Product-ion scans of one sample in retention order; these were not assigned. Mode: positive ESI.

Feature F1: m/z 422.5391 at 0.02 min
strong (>30%): 131.001 149.012 167.020
medium (5-30%): 331.954

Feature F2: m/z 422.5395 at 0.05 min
strong (>30%): 131.002 149.013 167.022
medium (5-30%): 288.483 298.491 307.494 317.496 376.518

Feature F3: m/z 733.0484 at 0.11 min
strong (>30%): 149.012 377.014 622.029 644.009
medium (5-30%): 115.036 131.002 167.024 386.022 602.028 623.028 645.017

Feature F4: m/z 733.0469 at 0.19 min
strong (>30%): 149.012 377.016 622.029 644.009
medium (5-30%): 115.039 131.003 167.021 602.023 623.028

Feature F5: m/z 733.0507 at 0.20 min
strong (>30%): 149.012 377.013 622.029 644.009
medium (5-30%): 131.000 167.023 602.023 621.907 623.033 708.012

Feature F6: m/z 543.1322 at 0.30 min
strong (>30%): 543.130
medium (5-30%): 112.054 136.061 152.054 258.113 365.105 540.225
weak (<5%): 147.063 204.091 262.133 276.144 353.089

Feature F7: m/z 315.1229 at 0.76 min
strong (>30%): 149.059
medium (5-30%): 86.096 105.034 143.118 149.011 150.062 180.087 181.091
weak (<5%): 84.045 84.081 112.084 116.069 129.100 130.061 136.076 167.023 182.100 189.121 245.152 256.119

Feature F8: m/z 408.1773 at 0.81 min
strong (>30%): 188.070
medium (5-30%): 146.060 189.073 205.097
weak (<5%): 132.082 144.082 159.091 170.060 206.100

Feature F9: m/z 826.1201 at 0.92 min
strong (>30%): 622.030
medium (5-30%): 188.070 205.097 623.033
weak (<5%): 189.073 206.101 624.034

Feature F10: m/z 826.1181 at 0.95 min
strong (>30%): 622.029
medium (5-30%): 188.071 205.098 623.031
weak (<5%): 189.074 206.100 624.038

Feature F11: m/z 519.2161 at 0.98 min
strong (>30%): 188.070
medium (5-30%): 146.059 189.071 205.095
weak (<5%): 116.071 148.059 159.088 170.059 183.108 190.078 192.064 199.066 206.100 215.102 257.086

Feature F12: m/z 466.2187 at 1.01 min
strong (>30%): 188.070
medium (5-30%): 146.059 189.073 205.096
weak (<5%): 120.080 136.072 144.079 159.091 206.102

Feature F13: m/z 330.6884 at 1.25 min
strong (>30%): 149.060
medium (5-30%): 105.032 150.062
weak (<5%): 86.096 129.065 144.064 241.130

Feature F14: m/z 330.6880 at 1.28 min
strong (>30%): 149.059
medium (5-30%): 105.033 150.063
weak (<5%): 86.096 105.012 115.088 132.107 138.058 143.118 144.069 189.122 197.130 241.129

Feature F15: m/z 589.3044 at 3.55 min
strong (>30%): 213.122
medium (5-30%): 70.067 84.045 86.097 101.068 110.072 116.069 120.076 129.102 136.073 171.112 177.054 213.091 214.125 226.116 235.118 242.149 243.146 245.125 276.158 306.165 306.669 309.112 323.174 354.177 465.249 584.320 587.283

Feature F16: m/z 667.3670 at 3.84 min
strong (>30%): 120.080 197.127 219.150 247.144 310.212 343.198 487.757 622.028
medium (5-30%): 155.081 169.133 185.163 198.128 201.124 212.103 226.119 229.119 248.147 258.145 294.182 328.160 344.202 354.178 381.287 409.281 442.264 488.258 544.299 623.034

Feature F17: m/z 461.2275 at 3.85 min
strong (>30%): 120.079 303.048 313.069 343.081
medium (5-30%): 70.066 86.097 110.070 115.084 116.069 129.103 136.073 143.113 151.040 159.091 181.097 186.125 200.133 203.119 209.093 213.123 226.120 231.117 304.055 314.078 353.106 367.083 379.081 427.108

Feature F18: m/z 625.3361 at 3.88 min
strong (>30%): 622.028
medium (5-30%): 540.006 623.032
weak (<5%): 393.971 455.986 475.993 477.989 541.008 558.016

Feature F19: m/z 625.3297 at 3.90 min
strong (>30%): 622.029
medium (5-30%): 540.006 623.032
weak (<5%): 393.970 455.987 475.994 477.990 541.010 558.018

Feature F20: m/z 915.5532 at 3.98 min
strong (>30%): 357.215 456.283 555.351 668.435 915.551
medium (5-30%): 199.144 242.152 248.123 258.145 300.190 325.189 329.219 343.198 358.216 361.207 428.291 438.273 457.286 470.300 527.356 537.339 556.354 569.368 570.369 669.438 796.495 797.501 897.538

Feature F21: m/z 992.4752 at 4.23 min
strong (>30%): 892.417 892.918 893.418 992.481
medium (5-30%): 110.069 173.128 201.124 354.175 798.357 883.909 893.919 894.429 894.919 942.935 943.442 943.952 990.537
weak (<5%): 213.125 226.118 280.163 283.142 841.413 884.410 955.962 983.974 984.458 989.468 990.433

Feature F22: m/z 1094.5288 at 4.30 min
strong (>30%): 200.138 228.134 527.257 1094.531
medium (5-30%): 86.098 183.111 201.141 229.094 229.136 233.130 261.124 300.126 342.176 344.163 362.168 456.220 510.232 528.252 562.284 564.235 581.275 598.293 781.386 798.406 1088.199 1088.525 1088.864 1089.202

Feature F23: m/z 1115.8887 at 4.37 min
strong (>30%): 200.139 228.134 342.178 1115.884
medium (5-30%): 86.096 155.117 183.111 201.141 211.109 229.138 233.130 261.124 314.187 325.150 343.172 344.161 354.178 362.173 368.153 455.265 456.256 527.263 569.302 570.310 683.345 1109.878 1110.214 1110.538

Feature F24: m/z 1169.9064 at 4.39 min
strong (>30%): 200.139 228.134 342.178 455.262 1169.908
medium (5-30%): 201.142 229.138 233.128 261.121 280.129 314.182 325.153 343.178 344.163 362.173 475.252 553.278 562.287 569.302 666.323 683.352 737.356 754.382 808.398 1163.903 1164.239 1164.561 1164.910

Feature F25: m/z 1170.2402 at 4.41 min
strong (>30%): 200.139 228.133 342.177 455.261 1170.242
medium (5-30%): 183.114 201.142 229.137 233.127 261.123 325.151 343.179 344.163 362.171 456.265 475.262 552.280 553.277 562.285 569.304 737.358 754.381 1164.236 1164.565 1164.899 1166.572 1167.062 1167.578

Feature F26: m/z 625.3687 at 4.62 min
strong (>30%): 622.029
medium (5-30%): 540.006 623.032
weak (<5%): 228.135 393.971 415.971 455.986 475.995 477.989 541.010 558.017

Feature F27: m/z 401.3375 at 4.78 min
strong (>30%): 363.301 364.286 381.312
medium (5-30%): 93.070 107.084 117.067 138.096 149.131 152.110 153.087 167.080 167.142 191.139 229.193 240.164 247.207 275.197 293.214 346.275 347.276 365.284 381.256 382.314 383.188 383.321 399.185
weak (<5%): 72.083 184.127

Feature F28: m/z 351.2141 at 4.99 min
strong (>30%): 133.064 161.061 351.216
medium (5-30%): 105.037 105.071 189.052 233.086 290.118
weak (<5%): 103.054 149.009 207.069 349.199

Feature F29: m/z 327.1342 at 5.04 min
strong (>30%): 156.080 184.076 212.070
medium (5-30%): 129.071 157.084 185.078
weak (<5%): 155.071 281.129 315.057

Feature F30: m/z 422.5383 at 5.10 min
strong (>30%): 131.002 149.011 167.022
medium (5-30%): 151.006

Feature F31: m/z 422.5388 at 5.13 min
strong (>30%): 130.998 149.012 167.021
medium (5-30%): 359.257 393.967

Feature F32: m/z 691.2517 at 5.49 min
strong (>30%): 337.105
medium (5-30%): 338.109 377.136 425.318
weak (<5%): 335.220 339.116 378.139 426.320 455.330 653.395

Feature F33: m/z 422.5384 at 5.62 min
strong (>30%): 131.002 149.012 297.492
medium (5-30%): 286.487

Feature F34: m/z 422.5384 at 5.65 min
strong (>30%): 131.001 149.010 167.022
medium (5-30%): 135.005 151.011

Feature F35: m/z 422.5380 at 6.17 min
strong (>30%): 131.001 149.012 167.023
medium (5-30%): 112.991 204.974 415.976

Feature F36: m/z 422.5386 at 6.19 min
strong (>30%): 131.001 149.012 167.023
medium (5-30%): 100.990 112.990

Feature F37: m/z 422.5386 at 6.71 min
strong (>30%): 131.001 149.011
medium (5-30%): 167.021 331.950 393.963

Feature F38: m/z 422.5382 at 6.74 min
strong (>30%): 131.001 149.010 167.022
medium (5-30%): 112.991 311.948

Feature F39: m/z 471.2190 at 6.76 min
strong (>30%): 283.093 295.094 338.151 339.156 387.148 405.157 407.221 423.167
medium (5-30%): 257.032 270.086 276.050 279.089 309.098 323.129 336.086 340.158 343.107 343.155 345.121 354.098 359.154 361.172 377.164 395.179 403.149 406.160 424.168 441.180

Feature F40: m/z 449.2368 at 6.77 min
strong (>30%): 205.049 261.112
medium (5-30%): 193.051 206.053 262.116
weak (<5%): 219.096 259.090 263.122 337.095 405.159 423.174 441.178

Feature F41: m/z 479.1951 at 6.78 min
strong (>30%): 327.110 387.147 405.158 423.171
medium (5-30%): 205.039 257.028 273.073 275.044 291.088 293.103 309.100 328.114 336.086 337.094 341.143 343.106 343.158 354.098 355.106 359.158 369.138 377.161 388.151 395.177 406.161 424.175 441.183 479.194

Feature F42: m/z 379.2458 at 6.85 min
strong (>30%): 379.247
medium (5-30%): 319.227
weak (<5%): 131.000 239.092

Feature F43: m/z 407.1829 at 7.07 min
strong (>30%): 269.039 407.182
medium (5-30%): 205.048 206.052 241.046 270.042
weak (<5%): 389.174

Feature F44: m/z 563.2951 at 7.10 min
strong (>30%): 239.091 345.206 373.186 401.163 419.173 437.182
medium (5-30%): 97.065 227.090 277.142 289.143 303.122 324.146 327.193 329.141 331.156 339.155 340.159 341.129 345.155 351.111 359.140 364.178 369.122 373.688 383.146 402.173 420.177 438.192

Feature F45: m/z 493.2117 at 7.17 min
strong (>30%): 401.164 419.176 437.186
medium (5-30%): 201.043 271.049 273.063 293.106 305.099 311.120 323.116 333.102 340.117 341.130 350.106 351.109 357.123 359.144 368.114 375.190 379.147 383.149 391.179 402.166 409.190 420.173 438.188 455.194 493.214

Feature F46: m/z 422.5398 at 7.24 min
strong (>30%): 131.002 149.013 167.021
medium (5-30%): 153.001 393.974

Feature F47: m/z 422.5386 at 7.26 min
strong (>30%): 131.001 149.013 167.021
medium (5-30%): 112.986

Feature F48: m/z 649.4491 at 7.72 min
strong (>30%): 649.450
medium (5-30%): 337.105
weak (<5%): 89.059 338.109

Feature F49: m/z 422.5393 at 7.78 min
strong (>30%): 131.001 149.011 167.021
medium (5-30%): 133.084 393.972

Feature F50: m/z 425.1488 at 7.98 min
strong (>30%): 131.002 149.011 167.022
medium (5-30%): 169.019 260.063 369.126 393.975

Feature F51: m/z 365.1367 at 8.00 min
strong (>30%): 167.034 221.081 239.091
medium (5-30%): 168.037 175.074 179.070 203.070 222.083 223.096 240.096 365.133
weak (<5%): 141.019 155.036 157.066 165.089 179.033 193.085 224.098 241.095

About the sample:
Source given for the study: food fermentation metagenome
Acquired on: maXis
Preparation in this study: Ethanol extraction of fermented liquids; C18 reversed-phase UHPLC, Bruker maXis Impact, positive polarity LC-MS/MS.
Extract: ethanol
Material: Beer
Food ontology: beer
Setting: beverage
Method: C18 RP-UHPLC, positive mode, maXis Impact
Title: GFOP - Food - Plate3 fermentedLQ
